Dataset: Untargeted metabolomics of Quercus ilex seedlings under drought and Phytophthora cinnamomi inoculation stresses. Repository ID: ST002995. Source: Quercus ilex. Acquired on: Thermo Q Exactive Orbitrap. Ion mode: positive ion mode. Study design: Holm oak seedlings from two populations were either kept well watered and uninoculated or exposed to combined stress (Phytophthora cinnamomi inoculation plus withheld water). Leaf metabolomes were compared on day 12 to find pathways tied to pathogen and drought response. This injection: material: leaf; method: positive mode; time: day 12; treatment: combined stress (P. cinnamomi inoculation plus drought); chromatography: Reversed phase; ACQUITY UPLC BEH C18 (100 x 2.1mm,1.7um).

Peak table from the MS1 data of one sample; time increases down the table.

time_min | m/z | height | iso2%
5.68 | 244.1904 | 9.6e5 | -
5.69 | 361.1640 | 2.7e6 | -
5.69 | 435.2223 | 1.3e6 | -
5.69 | 695.2514 | 1.3e6 | -
5.71 | 209.0806 | 8.0e6 | -
5.71 | 598.2486 | 6.7e6 | -
5.71 | 265.1067 | 5.6e6 | -
5.71 | 428.2121 | 4.6e6 | -
5.71 | 335.1332 | 4.2e6 | -
5.71 | 411.1856 | 3.0e6 | -
5.71 | 205.0858 | 2.5e6 | -
5.71 | 114.0912 | 2.5e6 | -
5.71 | 469.1312 | 2.3e6 | -
5.71 | 393.1750 | 2.1e6 | -
5.71 | 467.1517 | 1.6e6 | -
5.71 | 191.0912 | 1.4e6 | -
5.71 | 241.0679 | 1.3e6 | -
5.72 | 491.1627 | 8.6e6 | -
5.72 | 145.0857 | 3.4e6 | -
5.72 | 327.1586 | 2.9e6 | -
5.72 | 424.2171 | 2.7e6 | -
5.72 | 389.1800 | 2.2e6 | -
5.72 | 345.1692 | 2.1e6 | -
5.72 | 486.2072 | 1.9e6 | -
5.72 | 254.0675 | 1.8e6 | -
5.72 | 303.1223 | 1.4e6 | -
5.72 | 371.1682 | 1.3e6 | -
5.72 | 333.1327 | 1.3e6 | -
5.72 | 327.1223 | 1.1e6 | -
5.72 | 235.0962 | 9.2e5 | -
5.73 | 169.1221 | 9.0e6 | -
5.73 | 595.2140 | 3.3e6 | -
5.73 | 371.1483 | 3.3e6 | -
5.73 | 482.2589 | 2.1e6 | -
5.73 | 505.2037 | 1.5e6 | -
5.73 | 447.1832 | 1.4e6 | -
5.73 | 448.1597 | 1.2e6 | -
5.73 | 187.1326 | 9.7e5 | -
5.75 | 461.1774 | 7.9e6 | -
5.75 | 211.0962 | 5.9e6 | -
5.75 | 375.1432 | 5.2e6 | -
5.75 | 345.1328 | 5.0e6 | -
5.75 | 103.0540 | 4.4e6 | -
5.75 | 175.0751 | 3.6e6 | -
5.75 | 147.0438 | 2.9e6 | -
5.75 | 345.1539 | 2.2e6 | -
5.75 | 439.1744 | 1.5e6 | -
5.75 | 451.1568 | 1.5e6 | -
5.75 | 485.1987 | 1.5e6 | -
5.75 | 275.0852 | 1.5e6 | -
5.75 | 329.1379 | 1.4e6 | -
5.75 | 556.2750 | 1.3e6 | -
5.75 | 635.2515 | 1.3e6 | -
5.75 | 291.0984 | 1.2e6 | -
5.75 | 251.0748 | 1.0e6 | -
5.75 | 295.5987 | 1.0e6 | -
5.75 | 549.1722 | 9.8e5 | -
5.75 | 341.1379 | 9.4e5 | -
5.75 | 413.1585 | 9.4e5 | -
5.76 | 457.1850 | 9.2e6 | -
5.76 | 189.1271 | 8.9e6 | -
5.76 | 193.1585 | 8.9e6 | -
5.76 | 251.1613 | 5.6e6 | -
5.76 | 569.2794 | 4.5e6 | -
5.76 | 445.1827 | 4.2e6 | -
5.76 | 270.2059 | 3.5e6 | -
5.76 | 175.1478 | 3.3e6 | -
5.76 | 147.1166 | 2.4e6 | -
5.76 | 289.1642 | 1.5e6 | -
5.76 | 631.1284 | 1.2e6 | -
5.76 | 586.3058 | 1.1e6 | -
5.76 | 510.2333 | 1.1e6 | -
5.78 | 435.0915 | 8.4e6 | -
5.78 | 601.1178 | 8.3e6 | -
5.78 | 415.1956 | 7.9e6 | -
5.78 | 697.5212 | 6.4e6 | -
5.78 | 360.2552 | 5.6e6 | -
5.78 | 397.1851 | 4.2e6 | -
5.78 | 329.1589 | 2.5e6 | -
5.78 | 303.0494 | 2.4e6 | -
5.78 | 253.1430 | 1.8e6 | -
5.78 | 379.1745 | 1.6e6 | -
5.78 | 623.0996 | 1.4e6 | -
5.78 | 457.0734 | 1.3e6 | -
5.78 | 385.1463 | 1.2e6 | -
5.78 | 451.2165 | 1.1e6 | -
5.78 | 235.1325 | 1.0e6 | -
5.79 | 566.2439 | 2.2e6 | -
5.79 | 423.2004 | 1.7e6 | -
5.79 | 427.1938 | 1.5e6 | -
5.79 | 171.1376 | 1.3e6 | -
5.79 | 271.1536 | 1.3e6 | -
5.79 | 405.1902 | 1.1e6 | -
5.79 | 221.1170 | 9.9e5 | -
5.79 | 657.2511 | 9.2e5 | -
5.80 | 491.1729 | 5.8e6 | -
5.80 | 577.2247 | 2.1e6 | -
5.80 | 350.2172 | 2.1e6 | -
5.80 | 447.2218 | 2.0e6 | -
5.80 | 527.1728 | 2.0e6 | -
5.80 | 163.1114 | 1.9e6 | -
5.80 | 407.1695 | 1.2e6 | -
5.80 | 572.2691 | 9.9e5 | -
5.82 | 503.2091 | 3.2e6 | -
5.82 | 621.2722 | 2.6e6 | -
5.82 | 191.1037 | 1.6e6 | -
5.82 | 389.1593 | 1.2e6 | -
5.82 | 533.2194 | 1.2e6 | -
5.82 | 207.1015 | 1.1e6 | -
5.82 | 241.0679 | 1.1e6 | -
5.82 | 599.2900 | 1.1e6 | -
5.82 | 325.1618 | 1.0e6 | -
5.82 | 283.0809 | 9.6e5 | -
5.83 | 429.1725 | 8.8e6 | 26
5.83 | 627.2403 | 8.1e6 | 8
5.83 | 353.1568 | 4.3e6 | -
5.83 | 109.0646 | 3.4e6 | -
5.83 | 424.2171 | 2.8e6 | -
5.83 | 389.1798 | 2.6e6 | 51
5.83 | 244.1904 | 2.0e6 | -
5.83 | 555.2041 | 2.0e6 | -
5.83 | 272.2216 | 1.9e6 | -
5.83 | 371.1692 | 1.5e6 | -
5.83 | 513.1571 | 1.3e6 | -
5.83 | 561.1572 | 1.1e6 | -
5.83 | 183.0650 | 1.1e6 | -
5.83 | 405.1538 | 9.4e5 | -
5.84 | 343.1356 | 1.8e6 | -
5.84 | 239.1249 | 1.2e6 | -
5.86 | 401.2868 | 5.5e6 | -
5.86 | 137.1323 | 3.7e6 | -
5.86 | 155.1428 | 2.0e6 | -
5.86 | 379.3049 | 1.5e6 | -
5.86 | 81.0697 | 1.2e6 | -
5.87 | 415.1956 | 8.8e6 | -
5.87 | 241.1431 | 6.1e6 | -
5.87 | 263.1250 | 5.0e6 | -
5.87 | 397.1851 | 4.7e6 | -
5.87 | 579.2194 | 4.4e6 | -
5.87 | 547.2353 | 4.0e6 | -
5.87 | 245.0855 | 3.8e6 | -
5.87 | 437.1225 | 3.2e6 | -
5.87 | 469.2469 | 2.2e6 | -
5.87 | 593.1644 | 2.2e6 | -
5.87 | 379.1746 | 1.8e6 | -
5.87 | 273.1668 | 1.6e6 | -
5.87 | 435.1642 | 1.6e6 | -
5.87 | 475.2032 | 1.5e6 | -
5.87 | 451.2166 | 1.4e6 | -
5.87 | 489.2306 | 1.1e6 | -
5.87 | 471.1831 | 1.1e6 | -
5.87 | 417.2817 | 9.2e5 | -
5.89 | 249.1118 | 7.2e6 | -
5.89 | 133.1009 | 5.4e6 | -
5.89 | 406.2429 | 4.9e6 | -
5.89 | 409.1828 | 4.2e6 | -
5.89 | 163.1326 | 3.9e6 | -
5.89 | 173.1322 | 3.5e6 | -
5.89 | 492.2067 | 2.7e6 | -
5.89 | 231.1951 | 2.0e6 | -
5.89 | 147.1166 | 2.0e6 | -
5.89 | 177.1635 | 1.9e6 | -
5.89 | 389.2163 | 1.6e6 | -
5.89 | 238.1409 | 1.5e6 | -
5.89 | 267.1222 | 1.4e6 | -
5.89 | 195.1741 | 1.3e6 | -
5.89 | 434.2743 | 1.2e6 | -
5.89 | 565.2248 | 1.2e6 | -
5.89 | 253.1770 | 1.2e6 | -
5.89 | 331.1746 | 1.0e6 | -
5.89 | 525.2531 | 1.0e6 | -
5.89 | 525.2301 | 9.4e5 | -
5.90 | 216.1591 | 5.7e6 | -
5.90 | 449.1071 | 3.3e6 | -
5.90 | 114.0911 | 2.6e6 | -
5.90 | 471.0890 | 1.3e6 | -
5.90 | 287.0545 | 1.0e6 | -
5.91 | 302.6905 | 6.0e6 | -
5.91 | 569.2796 | 6.0e6 | -
5.91 | 611.4845 | 4.2e6 | -
5.91 | 583.4533 | 3.9e6 | -
5.91 | 653.1102 | 2.3e6 | -
5.91 | 294.7082 | 2.3e6 | -
5.91 | 586.3058 | 2.2e6 | -
5.91 | 396.3091 | 1.5e6 | -
5.91 | 304.1169 | 1.4e6 | -
5.91 | 83.0853 | 1.3e6 | -
5.91 | 233.0779 | 1.2e6 | -
5.93 | 153.1271 | 7.8e6 | -
5.93 | 435.2218 | 5.4e6 | -
5.93 | 109.1010 | 4.7e6 | -
5.93 | 350.2168 | 3.7e6 | -
5.93 | 211.0961 | 3.4e6 | -
5.93 | 175.1478 | 2.5e6 | -
5.93 | 461.8560 | 2.1e6 | -
5.93 | 209.1142 | 1.8e6 | -
5.93 | 645.1442 | 1.8e6 | -
5.93 | 452.2482 | 1.4e6 | -
5.93 | 539.2689 | 1.2e6 | -
5.93 | 237.0879 | 1.0e6 | -
